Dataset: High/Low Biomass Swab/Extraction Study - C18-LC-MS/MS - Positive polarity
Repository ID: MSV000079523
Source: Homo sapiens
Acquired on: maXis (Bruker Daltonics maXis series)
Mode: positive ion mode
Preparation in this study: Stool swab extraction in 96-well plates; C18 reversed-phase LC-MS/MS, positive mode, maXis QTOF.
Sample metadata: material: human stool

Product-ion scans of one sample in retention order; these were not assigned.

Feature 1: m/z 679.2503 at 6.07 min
(337.1047 100) (338.1068 14) (365.1367 51) (366.1376 16)

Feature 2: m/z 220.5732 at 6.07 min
(79.9275 16) (105.0338 88) (105.1206 8) (106.0317 25) (112.9925 19) (143.9942 8) (149.0431 29) (160.9899 82) (162.0028 12) (163.0725 39) (179.0004 58) (180.0009 21) (191.0101 19) (193.0213 14) (197.0158 17) (199.0141 5) (200.0561 36) (209.0659 100) (210.2558 6) (215.0220 81) (219.0112 19)

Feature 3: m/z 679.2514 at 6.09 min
(337.1049 100) (338.1086 16) (365.1353 74) (366.1388 14) (367.1341 5)

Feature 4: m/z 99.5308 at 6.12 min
(88.0239 100) (97.5231 52)

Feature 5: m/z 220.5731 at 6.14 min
(105.0341 99) (106.0379 22) (128.9675 37) (137.0795 25) (159.0733 34) (160.9903 100) (161.1261 35) (168.9903 41) (177.0947 46) (178.1334 25) (179.0027 37) (181.0349 23) (181.1044 12) (191.0103 20) (196.1164 34) (197.0067 41) (199.1097 34) (203.1445 30) (204.0807 32) (209.0664 92) (215.0279 28) (218.0696 50)

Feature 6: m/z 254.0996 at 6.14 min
(83.0830 32) (109.0606 22) (121.1007 27) (125.0954 36) (127.1115 22) (128.1177 26) (133.0683 26) (160.9923 33) (163.1463 32) (172.0944 100) (173.1116 22) (183.0683 21) (193.1181 22) (195.0015 28) (209.0700 30) (211.0583 29) (223.1322 29) (225.2249 27) (233.1132 27) (235.2155 31) (243.1483 33) (254.1015 47)

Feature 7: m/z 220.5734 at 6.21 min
(82.0407 7) (105.0329 100) (130.9804 6) (149.9940 5) (160.9894 28) (161.0960 6) (163.0746 9) (168.9982 7) (175.0030 6) (178.9995 14) (181.0057 5) (191.0600 7) (197.0145 12) (200.0565 10) (209.0642 50) (210.0717 11) (214.0731 5) (215.0205 19) (216.0938 6) (217.0204 6) (218.0715 13) (219.0432 8)

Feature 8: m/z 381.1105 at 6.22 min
(123.0824 10) (133.1051 20) (163.0728 18) (201.1688 22) (230.8876 15) (237.0519 14) (280.2278 20) (313.0858 15) (316.2034 23) (333.2159 14) (340.3416 23) (341.2172 30) (341.7221 21) (354.7142 18) (359.2260 13) (359.7232 26) (361.1651 22) (361.2784 20) (365.0255 7) (365.2535 3) (379.1496 17) (381.1099 100)

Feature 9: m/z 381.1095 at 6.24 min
(93.0365 23) (101.0553 17) (127.1429 14) (193.2039 13) (197.0085 16) (233.1315 23) (235.1912 11) (248.1434 11) (271.1563 14) (306.2772 11) (314.2124 12) (319.2936 17) (322.2313 14) (343.2562 11) (345.2002 11) (355.2176 19) (363.2498 16) (366.3408 15) (379.1393 21) (379.2114 16) (379.2385 11) (381.1122 100)

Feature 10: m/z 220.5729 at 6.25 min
(91.9885 7) (105.0339 100) (157.0548 8) (160.9895 38) (162.9914 7) (163.0754 21) (165.0780 7) (169.0627 8) (171.0435 9) (177.0604 6) (179.0000 26) (187.0767 7) (191.0488 6) (193.8067 8) (197.0114 23) (200.0582 9) (209.0647 72) (210.0636 13) (211.9894 7) (215.0238 19) (216.0209 8) (218.0694 19)

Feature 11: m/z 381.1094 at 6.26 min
(91.0546 9) (163.0777 11) (165.0769 8) (194.0421 9) (197.1619 10) (199.0649 9) (204.0751 9) (209.0556 13) (211.8186 10) (228.1074 10) (231.0173 8) (275.0958 12) (305.1404 8) (321.2362 9) (332.1639 9) (340.1505 7) (341.2094 10) (362.2613 9) (379.1028 10) (379.1570 7) (379.2460 12) (381.1110 100)

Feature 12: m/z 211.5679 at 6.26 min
(105.0338 100) (106.0339 31) (121.1051 18) (134.0632 18) (135.1219 27) (137.0540 21) (149.0577 38) (149.0870 20) (150.9328 25) (156.0660 18) (158.0694 21) (160.9911 78) (163.0760 36) (175.0923 19) (179.0025 49) (187.1093 23) (190.1074 19) (191.0461 19) (195.1237 19) (197.0141 64) (201.0756 24) (209.0700 40)

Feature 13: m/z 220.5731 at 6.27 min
(105.0046 7) (105.0335 100) (106.0379 5) (107.0395 6) (117.0009 9) (160.9907 34) (161.9975 7) (163.0750 31) (168.9543 8) (168.9931 6) (170.0388 8) (175.1241 7) (175.2004 6) (179.0014 31) (197.0142 7) (208.9323 7) (209.0650 76) (209.1536 7) (210.0679 12) (212.9808 11) (215.0210 38) (218.0723 20)

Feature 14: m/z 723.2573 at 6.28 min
(145.0414 4) (163.0766 4) (179.0024 4) (338.2176 5) (365.1373 9) (378.9019 5) (381.1127 100) (382.1142 23) (382.1816 5) (383.1053 11) (384.1238 7) (497.0440 5) (556.3279 4) (712.8580 4) (720.4309 5)

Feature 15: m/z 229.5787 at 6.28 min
(86.0670 30) (105.0334 60) (105.0576 40) (118.0852 5) (124.0836 31) (125.1334 22) (150.9793 32) (160.9877 31) (163.0830 22) (163.9118 15) (175.1214 40) (179.0002 66) (187.0715 23) (189.1165 7) (197.0170 26) (198.0173 18) (209.0642 100) (211.0470 19) (215.0268 25) (221.0347 11) (227.0939 22)

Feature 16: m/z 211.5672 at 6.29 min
(85.0298 12) (95.0010 8) (95.0456 11) (99.0389 9) (105.0327 100) (106.0375 10) (127.0556 12) (149.0594 9) (153.0679 8) (155.1089 9) (160.9931 10) (163.0724 22) (171.1165 13) (177.0077 15) (179.0020 40) (182.9959 11) (197.0107 44) (198.0145 10) (201.0589 13) (202.0157 11) (202.0581 11) (209.0655 57)

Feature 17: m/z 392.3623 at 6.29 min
(105.0352 8) (114.0881 9) (209.2025 9) (210.1987 10) (220.2078 11) (223.2097 9) (230.1149 12) (245.2208 8) (247.1518 9) (255.0562 8) (257.8708 9) (312.3405 10) (349.1791 9) (349.3490 13) (349.3760 8) (349.4217 9) (359.3047 8) (362.1260 12) (363.1250 9) (375.3961 11) (376.3306 9) (392.3636 100)

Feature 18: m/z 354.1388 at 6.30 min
(97.1055 19) (105.0326 53) (107.0581 20) (149.0653 22) (151.1089 26) (163.0764 100) (169.0293 21) (199.1100 25) (215.0226 26) (285.2559 22) (294.1305 31) (299.1173 22) (312.1755 20) (313.1001 22) (315.0944 23) (331.3102 22) (332.3094 20) (332.9041 28) (333.1000 22) (342.2002 27) (343.1019 20) (354.1377 77)

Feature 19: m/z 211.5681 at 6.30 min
(78.0898 13) (100.9955 12) (105.0334 100) (106.0341 16) (107.0478 9) (113.0985 16) (125.9856 12) (143.9922 12) (149.0586 67) (160.9918 40) (161.9931 15) (163.0784 16) (172.1010 14) (179.0036 38) (181.0405 20) (193.1627 11) (195.1379 12) (197.0102 34) (199.0775 17) (201.0815 17) (209.0634 17) (209.1681 13)

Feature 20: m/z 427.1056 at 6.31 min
(87.0919 23) (105.0337 50) (114.0945 21) (147.1201 23) (160.9891 49) (164.0748 20) (177.1641 24) (180.0038 25) (215.0139 23) (265.0268 21) (308.2931 38) (309.2752 34) (322.3084 36) (324.0758 28) (331.6682 29) (365.1321 25) (403.1846 31) (408.3509 25) (416.7301 21) (425.2871 36) (425.3256 23) (427.1062 100)

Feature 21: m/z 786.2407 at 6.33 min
(83.0468 23) (163.0768 39) (240.8814 22) (244.1354 19) (263.0818 19) (313.0296 19) (340.0679 41) (363.1212 32) (365.0901 22) (396.2205 19) (399.0552 20) (399.1069 20) (444.0968 100) (445.0986 31) (462.1060 47) (463.1092 36) (465.1145 23) (472.1428 19) (487.2372 19) (693.4908 46) (749.4225 22) (755.2138 26)

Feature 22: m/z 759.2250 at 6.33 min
(160.9887 59) (170.1115 23) (172.1010 21) (224.1284 21) (235.2097 24) (322.0709 19) (337.1179 23) (365.1280 23) (381.0970 46) (391.0295 21) (399.1070 54) (401.1072 20) (417.0773 35) (435.0892 100) (436.0912 69) (437.0854 45) (439.0849 27) (444.1133 22) (462.1178 19) (539.3984 20) (604.6211 20) (759.2281 50)

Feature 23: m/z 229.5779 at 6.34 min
(83.0921 68) (95.0107 30) (96.0503 23) (98.0599 33) (105.0355 100) (113.0984 31) (146.0176 23) (164.0772 28) (172.9837 21) (173.2034 18) (179.0038 26) (179.0316 24) (189.0181 37) (197.0082 25) (209.0671 33) (213.0678 28) (213.1520 31) (215.0194 35) (217.0857 20) (218.0640 40) (220.0274 29) (227.0938 28)

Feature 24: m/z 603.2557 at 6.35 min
(210.0574 10) (214.1138 10) (215.0983 11) (218.1474 11) (220.1429 9) (224.1046 10) (247.1174 9) (253.1546 10) (261.1055 16) (265.1539 9) (300.0670 10) (303.2300 9) (305.2101 11) (322.8134 9) (365.1368 100) (366.1396 33) (368.4217 11) (381.1071 10) (397.1748 10) (411.3533 11) (503.1395 11) (583.2154 9)

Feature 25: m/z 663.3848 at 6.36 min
(176.0672 6) (177.1187 5) (283.1174 9) (301.0355 6) (303.2300 6) (303.9991 6) (323.1922 9) (323.2994 6) (324.0434 7) (365.1367 100) (366.1367 29) (455.3683 6) (490.2447 6) (492.2595 5) (493.3143 5) (507.1523 6) (509.2723 6) (536.3320 7) (541.2730 5) (543.3687 6) (583.4459 12) (584.4308 6)

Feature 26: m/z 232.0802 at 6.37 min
(92.9886 10) (105.0336 100) (160.9919 23) (161.9938 11) (162.9931 13) (163.0783 12) (172.0969 25) (179.0016 30) (180.0040 13) (187.0633 10) (197.0116 44) (199.0988 13) (205.0906 12) (209.0652 97) (209.1019 12) (210.0690 15) (212.0765 12) (215.0313 15) (215.0896 12) (218.0715 40) (221.0746 13) (232.0826 11)

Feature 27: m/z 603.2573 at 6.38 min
(127.0399 11) (163.0678 12) (165.1027 13) (176.1095 11) (215.1800 12) (222.9246 12) (256.9968 14) (261.1161 40) (262.1168 12) (271.1336 16) (291.0268 11) (293.0688 14) (297.1091 11) (327.1971 15) (331.1831 14) (365.1372 100) (366.1388 73) (427.7234 12) (428.1059 17) (432.2130 15) (557.8436 16) (601.4574 13)

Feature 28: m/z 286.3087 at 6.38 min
(113.0647 15) (155.1065 19) (160.9825 7) (167.0165 20) (172.1114 16) (205.2415 17) (222.1001 14) (229.0786 20) (234.0707 9) (245.0745 16) (245.1430 13) (246.0746 18) (249.0935 22) (252.0897 7) (257.2869 16) (267.2290 18) (269.0685 15) (269.8910 6) (273.0915 11) (281.0471 11) (284.3289 100) (286.3107 61)

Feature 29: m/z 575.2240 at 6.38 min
(107.0889 12) (207.1743 12) (233.0776 10) (242.1019 10) (244.1106 11) (261.1103 18) (305.2102 11) (316.0656 12) (337.1049 10) (338.1185 15) (340.0703 10) (361.2180 19) (365.1365 100) (366.1437 46) (445.2766 11) (475.2411 12) (487.7091 11) (534.3312 11) (561.2203 12) (561.4370 11) (573.3362 14) (573.3856 10)

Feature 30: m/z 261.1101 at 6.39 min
(84.9602 16) (87.0548 27) (105.0332 20) (135.0505 14) (136.9657 8) (147.1176 11) (161.1288 17) (167.0731 20) (168.8381 17) (183.0981 11) (185.1052 11) (199.1381 13) (200.1438 16) (201.1097 15) (203.8653 18) (204.0867 12) (217.0770 12) (238.1676 21) (257.1435 17) (261.1136 100)
